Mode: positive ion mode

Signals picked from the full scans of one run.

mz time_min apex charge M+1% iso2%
178.998 12.86 1.0e1 - - -
156.992 12.87 1.5e1 - - -
167.993 12.87 5.1e0 - - -
116.965 12.87 4.1e0 - - -
113.016 12.88 2.5e1 - - -
433.264 12.88 4.1e0 - - -
102.129 12.89 9.1e0 - - -
415.330 12.89 4.1e0 - - -
241.887 12.90 2.4e1 - - -
130.965 12.90 1.1e1 - - -
149.985 12.90 5.1e0 - - -
100.015 12.90 1.6e1 - - -
385.303 12.90 1.6e1 - - -
114.975 12.90 5.1e0 - - -
102.505 12.90 4.1e0 - - -
454.398 12.90 3.0e0 - - -
109.521 12.92 5.1e0 - - -
115.967 12.93 3.2e1 - - -
113.965 12.93 2.7e1 - - -
109.017 12.93 3.0e0 - - -
140.993 12.94 3.3e1 - - -
195.995 12.94 9.1e0 - - -
126.959 12.94 5.1e0 - - -
101.070 12.95 1.2e1 - - -
109.104 12.95 3.0e0 - - -
256.924 12.96 8.6e0 - - -
491.273 12.96 7.1e0 - - -
101.966 12.96 5.1e0 - - -
570.452 12.96 4.1e0 - - -
595.649 12.97 3.0e0 - - -
101.510 12.98 1.3e1 - - -
127.968 12.98 4.1e0 - - -
341.132 12.99 4.1e0 - - -
142.996 13.00 1.6e1 - - -
137.968 13.00 1.6e1 - - -
125.962 13.00 6.9e0 - - -
532.404 13.00 5.1e0 - - -
223.990 13.01 2.3e1 - - -
101.009 13.01 1.0e1 - - -
163.990 13.01 5.0e0 - - -
284.915 13.01 1.1e1 - - -
243.887 13.02 2.6e1 1 22 -
100.014 13.02 1.4e1 - - -
465.718 13.04 5.0e0 - - -
195.987 13.04 4.1e0 - - -
101.073 13.05 1.9e1 - - -
338.284 13.05 1.4e1 - - -
114.013 13.05 1.1e1 - - -
108.966 13.05 6.1e0 - - -
491.306 13.05 5.1e0 - - -
545.374 13.05 4.1e0 - - -
100.013 13.06 1.8e1 - - -
156.988 13.06 1.0e1 - - -
465.223 13.06 1.3e1 - - -
102.027 13.08 4.1e0 - - -
185.996 13.09 9.1e0 - - -
101.973 13.09 5.1e0 - - -
890.546 13.11 5.1e0 - - -
115.968 13.12 3.5e1 - - -
102.512 13.12 5.1e0 - - -
102.012 13.12 4.1e0 - - -
188.985 13.12 4.1e0 - - -
100.958 13.13 8.1e0 - - -
149.947 13.13 6.1e0 - - -
171.160 13.13 4.1e0 - - -
241.887 13.14 2.4e1 - - -
137.972 13.14 1.4e1 - - -
435.248 13.14 8.1e0 - - -
101.012 13.15 7.1e0 - - -
354.941 13.15 5.1e0 - - -
142.994 13.16 1.7e1 - - -
417.246 13.16 1.6e1 - - -
507.290 13.16 4.1e0 - - -
130.967 13.17 1.1e1 - - -
187.980 13.17 6.1e0 - - -
165.988 13.17 1.7e1 - - -
117.966 13.18 1.1e1 - - -
102.035 13.18 5.1e0 - - -
112.476 13.18 3.0e0 - - -
100.015 13.19 1.8e1 - - -
473.158 13.19 3.0e0 - - -
223.990 13.20 2.1e1 - - -
243.891 13.21 3.2e1 - - -
338.293 13.21 1.0e1 - - -
457.241 13.21 7.1e0 - - -
178.996 13.23 8.7e0 - - -
102.129 13.23 6.5e0 - - -
158.967 13.23 3.4e1 - - -
491.147 13.23 9.5e0 - - -
290.608 13.23 6.1e0 - - -
417.235 13.24 1.3e1 - - -
273.154 13.26 3.0e0 - - -
474.286 13.26 3.0e0 - - -
112.963 13.28 8.1e0 - - -
115.965 13.28 3.0e1 - - -
110.020 13.28 3.0e1 - - -
113.016 13.28 3.0e1 - - -
256.921 13.28 1.3e1 - - -
102.133 13.28 6.1e0 - - -
312.269 13.29 2.9e1 - - -
245.887 13.29 2.0e1 - - -
313.906 13.29 1.1e1 - - -
337.284 13.30 2.9e1 - - -
101.509 13.31 1.0e1 - - -
101.008 13.31 8.1e0 - - -
448.245 13.32 1.0e1 - - -
354.283 13.32 6.1e0 - - -
182.185 13.32 4.4e0 - - -
142.961 13.32 3.0e0 - - -
271.098 13.33 6.1e0 - - -
447.253 13.34 4.2e1 - - -
300.987 13.34 8.9e0 - - -
110.018 13.34 2.1e1 - - -
483.276 13.35 2.9e1 - - -
505.256 13.35 2.6e1 - - -
101.071 13.35 2.0e1 - - -
285.911 13.35 6.1e0 - - -
158.964 13.36 3.1e1 - - -
144.983 13.36 1.3e1 - - -
435.273 13.36 5.1e0 - - -
101.013 13.37 8.1e0 - - -
539.195 13.38 3.7e1 - - -
223.988 13.38 2.1e1 - - -
270.099 13.38 1.6e1 - - -
484.276 13.38 1.2e1 - - -
102.129 13.38 8.1e0 - - -
186.974 13.39 3.7e1 - - -
115.968 13.40 2.4e1 - - -
100.012 13.40 2.0e1 - - -
417.241 13.40 1.7e1 - - -
195.994 13.40 8.1e0 - - -
101.965 13.40 6.1e0 - - -
536.195 13.40 6.1e0 - - -
117.962 13.41 1.4e1 - - -
483.268 13.43 2.1e1 - - -
111.983 13.43 1.2e1 - - -
302.987 13.44 1.5e1 - - -
144.988 13.44 1.2e1 - - -
137.966 13.44 1.0e1 - - -
505.255 13.45 2.4e1 - - -
187.992 13.45 3.0e0 - - -
142.993 13.45 1.9e1 - - -
109.524 13.45 4.1e0 - - -
448.272 13.46 1.2e1 - - -
159.974 13.46 9.6e0 - - -
537.180 13.46 9.1e0 - - -
243.888 13.47 3.4e1 - - -
141.961 13.47 2.9e1 - - -
102.129 13.47 6.1e0 - - -
101.968 13.47 4.4e0 - - -
140.958 13.48 1.4e1 - - -
117.965 13.48 1.3e1 - - -
158.004 13.48 7.1e0 - - -
113.968 13.49 2.3e1 - - -
270.099 13.50 9.1e0 - - -
506.267 13.50 5.9e0 - - -
110.528 13.50 5.1e0 - - -
165.986 13.51 2.1e1 - - -
195.997 13.51 7.7e0 - - -
291.614 13.51 7.1e0 - - -
447.260 13.52 3.4e1 - - -
466.269 13.52 1.5e1 - - -
539.190 13.53 2.8e1 - - -
115.968 13.53 2.8e1 - - -
102.510 13.55 5.2e0 - - -
110.020 13.56 2.9e1 - - -
256.911 13.56 1.5e1 - - -
154.963 13.56 1.3e1 - - -
125.968 13.56 1.2e1 - - -
151.980 13.56 4.1e0 - - -
100.010 13.57 1.5e1 - - -
101.010 13.57 1.1e1 - - -
102.129 13.57 8.1e0 - - -
108.022 13.57 4.1e0 - - -
241.892 13.58 1.9e1 - - -
541.188 13.58 1.3e1 - - -
746.575 13.58 5.1e0 - - -
243.890 13.60 3.4e1 - - -
182.966 13.61 3.7e1 - - -
102.510 13.61 5.1e0 - - -
265.878 13.61 4.1e0 - - -
126.976 13.62 5.1e0 - - -
100.013 13.63 2.2e1 - - -
223.989 13.63 2.1e1 - - -
707.501 13.63 5.1e0 - - -
165.995 13.64 1.9e1 - - -
399.319 13.64 7.0e0 - - -
840.577 13.64 4.1e0 - - -
243.886 13.65 3.8e1 - - -
117.963 13.65 1.3e1 - - -
286.908 13.65 8.1e0 - - -
110.521 13.65 6.1e0 - - -
112.090 13.65 6.1e0 - - -
187.985 13.65 5.1e0 - - -
538.524 13.65 4.1e0 - - -
149.948 13.65 3.0e0 - - -
465.260 13.66 3.5e1 - - -
302.985 13.67 1.1e1 - - -
185.999 13.67 9.1e0 - - -
466.415 13.67 8.1e0 - - -
